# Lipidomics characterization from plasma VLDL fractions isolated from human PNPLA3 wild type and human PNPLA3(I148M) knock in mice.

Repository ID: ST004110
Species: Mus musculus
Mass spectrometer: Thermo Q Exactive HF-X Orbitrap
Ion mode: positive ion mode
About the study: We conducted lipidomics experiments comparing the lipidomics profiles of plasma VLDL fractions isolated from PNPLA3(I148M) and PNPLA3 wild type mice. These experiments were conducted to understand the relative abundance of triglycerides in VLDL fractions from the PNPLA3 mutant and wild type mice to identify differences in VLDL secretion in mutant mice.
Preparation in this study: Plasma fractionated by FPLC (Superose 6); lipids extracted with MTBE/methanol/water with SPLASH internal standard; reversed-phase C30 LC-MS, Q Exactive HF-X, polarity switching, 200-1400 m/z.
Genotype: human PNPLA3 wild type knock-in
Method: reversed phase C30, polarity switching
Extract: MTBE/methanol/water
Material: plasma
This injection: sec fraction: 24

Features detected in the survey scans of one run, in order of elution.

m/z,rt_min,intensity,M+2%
258.1698,1.19,1.4e5,-
206.1539,1.19,1.4e5,-
430.2015,1.19,1.3e5,-
333.1671,1.19,1.3e5,-
385.1832,1.19,1.3e5,-
208.1693,1.19,1.3e5,-
327.1781,1.19,1.3e5,-
286.2010,1.19,1.3e5,-
244.1907,1.21,6.5e5,25
365.1922,1.21,5.4e5,-
214.1801,1.21,4.9e5,-
315.0837,1.21,4.9e5,-
266.1727,1.21,3.4e5,-
232.1544,1.21,3.2e5,-
204.1747,1.21,3.1e5,-
251.1642,1.21,3.0e5,-
252.2168,1.21,2.8e5,-
309.2269,1.21,2.7e5,-
281.1735,1.21,2.6e5,-
280.2120,1.21,2.5e5,-
311.1462,1.21,2.5e5,-
287.1827,1.21,2.4e5,-
318.1909,1.21,2.3e5,-
236.1625,1.21,2.3e5,-
243.1565,1.21,2.2e5,-
265.2011,1.21,2.2e5,-
281.1360,1.21,2.2e5,-
257.1721,1.21,2.1e5,-
268.2118,1.21,2.1e5,-
324.2379,1.21,2.1e5,-
642.2856,1.21,2.0e5,-
297.1674,1.21,1.9e5,-
308.2067,1.21,1.9e5,-
234.1852,1.21,1.8e5,-
256.1540,1.21,1.8e5,-
266.1962,1.21,1.7e5,-
249.1474,1.21,1.7e5,-
280.1758,1.21,1.6e5,-
295.1884,1.21,1.6e5,-
384.2955,1.21,1.6e5,-
306.1909,1.21,1.5e5,-
373.2198,1.21,1.5e5,-
301.1981,1.21,1.4e5,-
338.2172,1.21,1.4e5,-
367.2102,1.21,1.4e5,-
288.1956,1.21,1.4e5,-
218.1904,1.21,1.4e5,-
283.1887,1.21,1.3e5,-
220.1697,1.21,1.3e5,-
239.1277,1.22,5.1e5,-
279.0932,1.22,5.1e5,-
285.1670,1.22,2.5e5,-
269.1727,1.22,2.1e5,-
296.2430,1.22,1.9e5,-
292.2118,1.22,1.8e5,-
286.2375,1.22,1.6e5,-
223.1693,1.22,1.5e5,-
227.1640,1.22,1.5e5,-
244.2268,1.22,1.4e5,-
351.2156,1.22,1.3e5,-
249.1699,1.22,1.3e5,-
466.1756,1.22,1.3e5,-
304.1753,1.24,1.6e5,-
255.1952,1.24,1.3e5,-
357.9560,1.28,3.0e5,-
272.2219,1.28,1.6e5,-
271.2266,1.28,1.5e5,-
235.1905,1.28,1.5e5,-
360.2682,1.30,4.0e5,-
359.9539,1.30,1.7e5,-
306.2902,1.30,1.7e5,-
310.2352,1.31,2.0e5,-
317.1358,1.33,5.0e5,-
393.2858,1.33,2.5e5,-
277.1419,1.33,1.8e5,-
376.2589,1.33,1.7e5,-
237.1848,1.33,1.6e5,-
230.1903,1.34,4.5e5,-
343.2090,1.36,2.1e5,-
313.1982,1.36,1.5e5,-
322.2588,1.36,1.3e5,-
338.2535,1.37,4.3e5,-
294.2274,1.37,4.2e5,-
277.2010,1.37,1.9e5,-
249.2059,1.39,6.8e5,-
266.2324,1.39,4.1e5,-
271.1877,1.40,3.8e5,-
361.1838,1.43,2.1e5,-
306.1485,1.43,1.6e5,-
353.0783,1.44,3.1e5,-
403.1860,1.44,2.1e5,-
260.2009,1.46,1.6e5,-
288.2895,1.47,7.0e5,-
263.2004,1.47,2.5e5,-
272.2582,1.49,6.3e5,-
217.1622,1.49,4.4e5,-
313.3210,1.49,2.3e5,-
298.2374,1.49,2.2e5,-
307.2478,1.49,2.1e5,-
303.1933,1.49,1.4e5,-
242.2841,1.50,4.6e5,-
324.2743,1.50,1.7e5,-
214.2529,1.52,4.2e5,-
250.1590,1.52,2.4e5,-
332.2793,1.58,1.4e5,-
230.2479,1.60,4.7e5,-
337.2347,1.60,2.3e5,-
271.1692,1.60,1.7e5,-
304.2997,1.61,2.6e5,-
258.2216,1.61,2.0e5,-
289.2372,1.64,2.8e5,-
265.1777,1.67,1.6e5,-
264.1744,1.68,3.9e5,-
288.2531,1.72,4.3e5,-
381.1097,1.78,3.4e5,-
402.2270,1.78,1.3e5,-
431.2176,1.79,4.0e5,-
417.4048,1.79,2.3e5,-
416.2057,1.79,1.4e5,-
387.1910,1.79,1.3e5,-
470.3687,1.81,1.7e5,-
232.1121,1.84,4.1e5,-
291.2315,1.85,3.1e5,-
211.1097,1.85,2.4e5,-
310.1795,1.85,1.8e5,-
426.3427,1.85,1.5e5,-
382.3165,1.85,1.5e5,-
309.2420,1.85,1.4e5,-
330.1799,1.85,1.3e5,-
326.2687,1.87,1.3e5,-
312.2296,1.88,4.1e5,-
355.2352,1.88,2.3e5,-
311.2091,1.90,2.1e5,-
378.3210,1.94,3.9e5,-
302.3052,1.95,2.6e5,-
443.4208,1.95,1.5e5,-
399.2506,1.97,2.1e5,-
383.2038,1.97,1.8e5,-
316.3209,1.97,1.7e5,-
301.1409,2.01,4.9e5,-
324.2167,2.03,2.7e5,-
620.4375,2.03,1.4e5,-
475.4470,2.06,4.8e5,-
576.4109,2.09,1.7e5,-
488.3582,2.09,1.5e5,-
532.3847,2.10,1.6e5,-
444.3318,2.15,1.5e5,-
308.2792,2.16,1.5e5,-
388.3979,2.18,2.4e5,-
258.2790,2.19,1.8e5,-
501.4627,2.22,4.2e5,-
577.3848,2.24,1.3e5,-
332.3309,2.25,3.3e5,-
355.9341,2.27,6.1e5,-
494.3243,2.28,2.5e5,-
269.2087,2.28,2.2e5,-
343.3682,2.28,1.7e5,-
247.2267,2.31,1.3e5,-
325.3575,2.33,2.2e5,-
596.3350,2.33,1.9e5,-
420.2592,2.33,1.3e5,-
448.2903,2.34,1.7e5,-
526.2930,2.38,2.4e5,-
658.4745,2.39,1.3e5,-
614.4484,2.42,1.4e5,-
369.3838,2.43,1.5e5,-
554.2880,2.43,1.5e5,-
570.4219,2.45,1.3e5,-
572.3350,2.46,2.3e5,-
329.2106,2.46,2.0e5,-
445.4363,2.49,3.8e5,-
590.4267,2.53,1.3e5,-
429.4050,2.54,1.6e5,-
502.2928,2.54,1.3e5,-
482.3243,2.56,2.7e5,-
546.4004,2.56,1.5e5,-
289.2372,2.57,1.3e5,-
306.2634,2.59,1.4e5,-
311.2189,2.59,1.4e5,-
502.3739,2.61,1.3e5,-
458.3476,2.63,1.5e5,-
414.3211,2.66,1.4e5,-
369.2609,2.69,1.4e5,-
315.2293,2.70,2.8e5,-
293.2472,2.72,4.1e5,-
275.2368,2.73,1.7e5,-
266.2841,2.73,1.6e5,-
228.2322,2.79,3.8e5,-
546.3558,2.87,3.2e5,-
284.3310,2.87,3.0e5,-
503.4783,2.93,3.3e5,-
400.3420,2.93,2.0e5,-
286.3101,2.97,3.6e5,-
619.4439,3.00,1.6e5,-
415.4258,3.15,6.4e5,-
426.3574,3.15,3.2e5,-
242.2841,3.15,3.2e5,-
311.2554,3.15,2.4e5,-
557.4457,3.15,2.2e5,-
518.3221,3.18,5.5e5,-
